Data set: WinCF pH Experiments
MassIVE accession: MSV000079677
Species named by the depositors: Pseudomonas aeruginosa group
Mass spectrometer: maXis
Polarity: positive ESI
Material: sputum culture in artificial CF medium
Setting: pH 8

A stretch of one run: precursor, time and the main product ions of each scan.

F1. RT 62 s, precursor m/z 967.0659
922.008:100 923.010:17 924.014:12 921.922:12 154.962:10 923.166:10 254.160:8 830.789:8 659.932:7 678.019:7 195.107:7 700.600:7 777.649:7 802.828:7 832.704:7 159.025:6 767.654:6 454.768:6

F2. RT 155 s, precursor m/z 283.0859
136.062:100 119.035:17 137.066:14 187.063:12 135.926:11 166.068:10 188.965:10 110.070:9 120.076:9 107.084:8 152.061:8 156.024:8 249.106:8 156.086:8 213.001:8 85.081:7 249.140:7 112.048:7

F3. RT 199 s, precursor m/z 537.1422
223.026:100 241.037:70 205.014:65 371.082:65 206.016:22 259.042:20 224.030:20 389.096:18 438.203:15 445.713:15 382.241:14 157.986:13 215.056:13 324.146:12 144.113:12 290.124:12 373.084:12 393.180:12

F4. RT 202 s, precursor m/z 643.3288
229.154:100 286.143:37 415.183:32 643.328:32 387.184:32 307.973:24 181.097:22 132.106:20 416.182:19 399.163:16 313.150:16 230.157:16 136.077:15 173.056:15 237.124:15 325.099:14 217.092:14 102.051:14

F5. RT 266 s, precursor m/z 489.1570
189.022:100 207.032:87 225.041:57 339.090:45 153.061:14 208.040:13 207.065:12 98.021:11 321.226:10 128.861:10 271.100:10 123.896:9 136.054:9 265.095:9 277.132:9 341.131:9 414.203:9 426.917:9

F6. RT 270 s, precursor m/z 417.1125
246.044:100 228.034:64 264.052:50 119.084:32 135.077:28 247.046:27 401.187:19 122.838:18 192.034:17 312.258:16 91.057:16 403.172:15 212.068:15 262.096:14 174.017:14 245.112:14 149.024:13 184.038:13

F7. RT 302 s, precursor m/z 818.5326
488.300:100 184.071:36 412.285:20 313.235:19 489.293:18 439.690:16 718.162:16 502.260:16 431.311:15 510.290:15 657.188:15 107.031:14 349.226:14 555.018:14 597.678:14 138.892:14 331.130:14 152.064:13

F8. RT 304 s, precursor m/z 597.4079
412.282:100 337.248:44 413.293:32 505.260:25 227.141:24 504.263:21 430.296:20 319.246:16 520.241:16 132.101:16 338.256:16 448.329:14 241.194:12 145.096:12 109.099:10 131.056:10 488.300:10 188.116:10

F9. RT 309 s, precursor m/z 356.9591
168.994:100 105.032:61 120.021:27 167.092:20 260.975:20 195.080:19 170.991:15 225.134:14 224.127:13 85.062:13 211.105:13 340.206:13 237.103:12 225.092:12 152.054:12 165.073:12 121.021:11 268.133:11

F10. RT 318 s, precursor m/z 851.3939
437.195:100 438.194:49 697.086:15 733.215:14 134.996:14 242.731:14 285.114:13 257.097:12 456.216:12 465.000:12 566.754:11 705.371:11 317.174:11 321.094:11 415.223:11 489.098:10 142.937:10 360.806:10

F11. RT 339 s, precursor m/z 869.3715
437.194:100 453.165:52 454.174:20 456.166:14 455.171:14 296.877:12 159.067:11 454.252:11 402.801:10 307.265:9 348.112:9 769.054:9 92.000:9 427.139:9 309.076:9 140.066:9 438.198:8 614.256:8

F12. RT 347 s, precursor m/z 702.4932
288.290:100 289.290:14 437.198:10 268.266:7 415.205:7 286.278:6 116.076:5 166.096:5 407.194:5 438.199:5 57.031:5 247.092:5 482.173:5 367.090:5 512.014:5 534.971:5 293.026:5 184.069:5

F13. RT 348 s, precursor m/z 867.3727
453.163:100 454.168:34 437.193:31 455.174:16 437.322:14 167.027:13 322.242:13 393.141:12 672.091:11 156.041:11 675.563:10 340.257:10 660.929:10 176.071:10 221.228:10 251.162:10 421.248:10 454.421:10

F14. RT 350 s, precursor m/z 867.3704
453.168:100 454.167:26 328.845:16 437.191:14 455.177:14 501.476:14 696.472:14 573.299:14 377.843:13 495.210:13 331.018:13 614.946:13 162.954:12 470.339:12 438.207:12 518.919:12 605.546:12 301.139:12

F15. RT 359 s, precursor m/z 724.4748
437.192:100 438.196:52 439.202:14 343.241:11 184.076:10 119.082:10 185.072:10 288.300:9 362.844:9 424.252:8 661.971:8 538.126:8 564.055:8 577.514:8 155.010:8 333.086:8 371.161:8 237.764:7

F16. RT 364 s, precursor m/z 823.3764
437.193:100 438.198:39 437.248:13 439.197:12 409.172:11 119.083:8 184.073:8 416.204:7 319.880:7 607.345:6 333.134:6 205.061:6 371.039:6 395.079:5 410.167:5 676.990:5 463.163:5 142.932:5

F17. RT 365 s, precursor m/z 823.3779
437.192:100 438.201:36 184.078:18 119.090:12 540.859:12 135.074:12 309.240:11 437.413:11 401.812:11 121.100:11 579.168:11 131.064:11 264.289:10 233.237:10 385.134:10 498.302:10 373.020:9 389.214:9

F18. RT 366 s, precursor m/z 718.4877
304.284:100 437.190:62 305.287:19 282.277:15 577.515:14 184.074:10 306.286:8 438.203:7 177.106:7 399.739:7 486.135:7 304.800:6 339.030:6 666.998:6 266.335:6 532.707:6 605.376:6 337.242:6

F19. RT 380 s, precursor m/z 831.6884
184.073:100 831.700:19 438.200:16 579.034:15 393.232:13 374.862:12 509.875:12 386.274:12 415.150:12 164.930:11 552.511:11 477.005:11 185.072:10 299.262:10 474.231:10 475.166:10 104.104:10 427.073:10

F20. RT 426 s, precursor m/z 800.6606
184.072:100 264.267:22 602.580:15 782.656:14 620.591:14 147.858:12 124.997:10 702.434:10 185.082:9 482.068:9 175.939:9 424.739:9 372.272:9 509.087:8 593.265:8 265.274:8 436.109:8 136.144:8

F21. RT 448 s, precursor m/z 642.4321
364.282:100 301.142:59 365.283:33 639.411:31 363.250:29 302.142:22 459.274:21 487.276:20 546.375:18 365.230:18 133.085:17 297.062:16 640.411:15 366.192:13 233.845:12 367.319:11 421.318:11 104.107:11

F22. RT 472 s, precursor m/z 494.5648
494.565:100 105.070:23 242.220:13 132.102:13 146.096:13 114.063:12 242.285:12 137.129:12 229.115:12 269.081:12 293.152:12 177.109:11 151.109:11 298.251:11 193.089:11 338.368:11 356.327:11 145.098:11

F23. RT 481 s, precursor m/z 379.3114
379.309:100 127.118:18 135.121:18 182.081:16 264.267:16 181.068:14 184.077:14 349.307:13 133.104:12 374.331:12 249.115:12 286.068:12 195.090:11 260.153:11 105.078:11 194.137:11 159.113:10 171.121:10

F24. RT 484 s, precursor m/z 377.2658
182.083:100 94.908:72 95.090:68 264.274:66 165.096:63 124.036:62 109.083:59 202.957:53 195.094:52 196.114:52 207.118:50 327.772:50 58.076:49 335.198:49 185.124:47 239.075:47 159.110:46 302.137:46

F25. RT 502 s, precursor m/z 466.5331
466.536:100 184.072:28 256.271:26 140.064:23 135.042:16 86.096:16 226.122:15 168.035:15 219.172:14 156.071:14 188.071:13 172.988:13 197.101:13 452.275:13 97.067:12 165.133:12 220.124:12 341.174:12

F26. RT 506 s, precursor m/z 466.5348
466.534:100 140.067:33 242.282:25 220.128:23 177.168:18 121.102:17 193.164:17 191.210:16 138.127:16 197.017:16 135.081:15 338.383:15 85.101:14 99.079:14 166.111:14 423.266:14 158.154:14 126.058:14

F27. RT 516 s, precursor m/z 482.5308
482.527:100 254.283:37 480.550:34 465.350:23 97.067:21 480.355:17 174.154:17 286.237:17 83.083:16 258.270:16 189.053:16 205.158:16 282.322:15 287.307:15 184.076:15 230.239:15 130.060:15 464.513:15

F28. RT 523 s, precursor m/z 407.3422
407.342:100 184.075:17 264.271:10 182.081:10 255.166:7 308.186:6 241.000:6 124.998:6 155.082:6 374.170:6 86.094:6 151.109:6 217.161:6 295.293:5 262.081:5 195.092:5 283.174:5 159.115:5

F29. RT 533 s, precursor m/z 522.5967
522.595:100 270.317:14 520.586:12 264.268:11 229.175:10 381.331:10 205.126:9 520.705:8 204.060:8 88.071:8 488.382:8 306.673:7 257.119:7 191.091:7 101.072:7 202.100:7 303.306:7 127.105:7

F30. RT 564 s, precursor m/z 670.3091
653.282:100 597.220:71 654.283:34 541.156:31 598.222:14 409.062:13 542.157:11 329.098:9 655.283:8 656.274:8 667.435:7 264.268:7 599.216:7 273.041:5 465.127:5 183.122:5 99.028:5 204.083:5

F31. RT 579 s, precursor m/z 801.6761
184.072:100 264.267:16 602.582:12 185.074:6 620.595:6 252.267:6 603.590:6 494.568:5 621.603:5 265.268:5 801.679:5 401.339:4 283.999:4 745.475:4 604.601:3 356.357:3 621.480:3 783.659:3

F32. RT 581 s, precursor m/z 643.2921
643.292:100 286.307:24 264.274:20 195.180:18 140.141:17 179.176:17 132.102:16 140.059:16 373.270:16 231.186:16 118.082:15 195.124:15 258.280:15 337.180:15 375.327:15 597.380:15 159.080:15 336.184:15

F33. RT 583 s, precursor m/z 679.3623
621.310:100 622.307:70 279.113:62 510.185:62 271.207:61 565.246:57 509.190:56 335.173:52 643.286:49 223.050:48 215.139:48 566.249:47 453.120:31 567.284:29 433.158:29 677.505:25 676.516:25 224.049:22

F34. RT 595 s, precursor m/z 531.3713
361.192:100 417.254:51 362.195:30 305.130:22 529.396:13 473.314:12 418.256:12 278.253:7 487.416:7 149.132:7 379.210:7 417.306:7 265.218:6 528.554:6 306.133:6 249.075:6 122.102:6 184.108:6

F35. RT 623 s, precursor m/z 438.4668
438.469:100 228.227:13 123.121:10 186.184:8 111.121:7 137.132:7 214.217:7 288.147:7 242.247:7 121.100:7 257.279:7 339.246:7 199.121:6 151.146:6 254.263:6 136.990:6 162.136:6 280.172:6

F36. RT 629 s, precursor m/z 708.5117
184.071:100 607.388:58 551.328:44 663.452:38 185.075:28 664.457:23 608.389:20 495.265:16 124.999:14 565.547:13 552.327:13 286.310:11 708.518:11 258.297:11 639.485:10 291.226:10 496.278:10 104.108:10

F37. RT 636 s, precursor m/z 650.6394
264.268:100 648.465:23 648.589:23 265.272:21 252.265:20 647.455:20 282.275:17 347.367:17 648.621:16 263.255:16 262.249:15 442.295:15 95.086:13 264.320:13 280.262:12 561.377:12 427.932:12 633.639:12

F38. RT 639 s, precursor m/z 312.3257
312.330:100 293.145:14 268.273:13 124.089:13 159.117:13 121.098:12 145.105:12 183.077:12 229.139:12 91.049:11 212.109:11 111.116:11 238.194:11 163.109:10 261.817:10 212.210:9 266.281:9 120.039:9

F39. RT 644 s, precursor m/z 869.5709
207.125:100 208.109:24 150.063:14 165.113:13 205.141:12 209.105:10 204.133:8 205.106:8 206.131:8 186.102:7 50.995:7 266.148:7 478.540:7 211.140:6 313.278:6 184.077:6 211.117:6 166.099:6

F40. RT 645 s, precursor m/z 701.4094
184.072:100 701.406:56 605.549:24 495.275:21 607.401:15 177.112:15 340.368:14 603.521:14 262.229:14 186.080:13 601.969:13 111.039:13 513.284:13 570.519:13 277.258:12 683.596:12 225.047:12 297.299:12

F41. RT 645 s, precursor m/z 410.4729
410.469:100 184.072:21 86.096:15 85.066:15 114.052:14 105.066:13 284.236:12 349.204:12 269.101:12 100.000:12 362.281:12 95.082:12 106.064:12 172.114:11 257.292:11 281.141:11 366.363:11 264.267:11

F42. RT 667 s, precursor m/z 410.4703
410.470:100 109.098:14 408.353:13 117.996:11 189.134:11 408.667:11 95.078:11 208.095:11 215.261:11 106.066:10 137.099:9 301.225:9 320.278:9 186.082:9 230.130:9 131.159:9 153.021:9 184.071:9

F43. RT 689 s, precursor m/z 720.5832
184.073:100 577.521:36 720.586:17 186.077:13 578.519:13 579.531:12 580.532:12 606.548:11 482.531:10 495.578:9 308.295:8 120.966:8 718.805:7 185.077:7 434.398:7 365.770:7 136.119:7 191.210:7

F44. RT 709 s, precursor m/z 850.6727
850.675:100 355.064:20 848.746:14 227.207:11 564.466:11 847.741:11 495.573:10 417.381:10 372.096:10 653.570:9 254.107:9 489.974:9 359.045:9 792.597:9 223.060:9 494.547:9 671.633:8 517.209:8

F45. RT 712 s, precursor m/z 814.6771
184.073:100 264.267:67 604.607:21 796.661:18 634.618:17 617.603:16 797.665:15 616.600:15 282.282:11 619.613:11 207.116:11 371.368:11 635.615:11 605.608:10 144.023:9 184.111:9 753.637:9 86.093:9

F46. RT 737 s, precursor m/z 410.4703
410.472:100 324.269:13 408.331:11 221.193:11 365.310:11 95.049:11 119.087:10 101.068:10 125.003:9 258.278:9 133.111:9 124.087:8 242.146:8 163.110:8 345.171:8 213.237:8 106.060:8 275.322:8

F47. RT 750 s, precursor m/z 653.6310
264.268:100 252.268:26 265.272:25 282.277:13 634.611:13 283.280:12 253.272:12 632.632:8 616.607:8 165.119:7 536.583:7 492.544:7 203.175:6 284.298:6 570.562:6 240.236:6 132.063:6 230.864:6

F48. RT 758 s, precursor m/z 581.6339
254.283:100 537.576:50 492.550:49 581.637:34 268.301:33 579.344:32 124.084:31 536.586:31 394.432:29 480.512:28 255.282:28 296.329:26 286.307:26 538.586:25 282.316:25 283.317:25 282.284:24 228.262:22

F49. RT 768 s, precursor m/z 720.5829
184.072:100 718.827:24 577.523:20 509.570:18 720.577:17 716.608:16 110.069:13 579.519:13 505.928:13 262.267:12 185.083:11 327.196:11 378.299:11 572.561:11 591.373:11 605.551:11 167.166:11 212.117:11

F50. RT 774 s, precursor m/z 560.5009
560.502:100 124.084:15 522.557:12 253.192:10 352.368:10 520.578:10 309.300:10 292.349:9 471.442:9 145.050:9 411.352:9 279.188:9 323.271:9 498.290:9 212.141:9 392.283:9 147.114:8 558.553:8

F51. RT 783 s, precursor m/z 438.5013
438.502:100 101.074:13 214.245:13 181.092:12 98.097:10 106.066:10 420.196:10 264.212:10 345.303:10 123.113:10 267.108:10 210.093:10 187.220:9 390.702:9 116.140:9 368.172:9 167.081:9 258.278:9

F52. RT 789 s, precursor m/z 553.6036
508.544:100 509.548:41 550.622:39 510.552:18 551.628:15 551.516:7 102.088:7 202.997:6 496.525:6 104.063:5 255.290:5 538.582:5 177.093:5 251.159:5 324.329:5 509.489:5 266.991:5 254.288:5

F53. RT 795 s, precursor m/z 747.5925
184.073:100 605.553:29 606.551:14 603.532:12 339.286:9 604.537:7 747.595:7 308.289:6 607.555:6 204.088:5 89.127:5 111.074:5 63.922:5 279.231:5 282.272:5 70.975:4 132.921:4 587.579:4

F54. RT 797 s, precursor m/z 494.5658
494.564:100 184.076:9 119.085:8 87.045:7 109.097:6 242.284:6 95.086:6 473.116:5 323.793:5 236.149:5 401.399:5 197.043:5 187.144:5 226.873:5 314.810:5 469.827:5 213.937:5 266.894:5

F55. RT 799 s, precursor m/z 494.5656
494.566:100 166.119:10 242.284:9 379.332:7 296.302:7 184.070:7 133.061:7 230.145:7 295.215:7 267.274:6 176.106:6 203.014:6 432.237:6 482.221:6 264.151:6 154.004:6 264.244:6 461.825:6

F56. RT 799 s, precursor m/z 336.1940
213.113:100 336.196:52 278.136:37 254.138:34 214.114:25 295.166:24 172.085:16 177.078:15 230.138:15 100.095:15 172.918:15 236.106:15 150.083:15 296.147:15 187.098:14 229.145:14 148.085:14 252.860:14

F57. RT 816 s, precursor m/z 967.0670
922.009:100 923.014:32 114.954:12 133.940:12 817.216:11 172.079:10 923.870:10 800.229:10 838.573:9 922.170:9 350.967:9 357.995:9 794.812:9 305.904:8 924.019:8 847.594:8 291.959:8 239.983:8
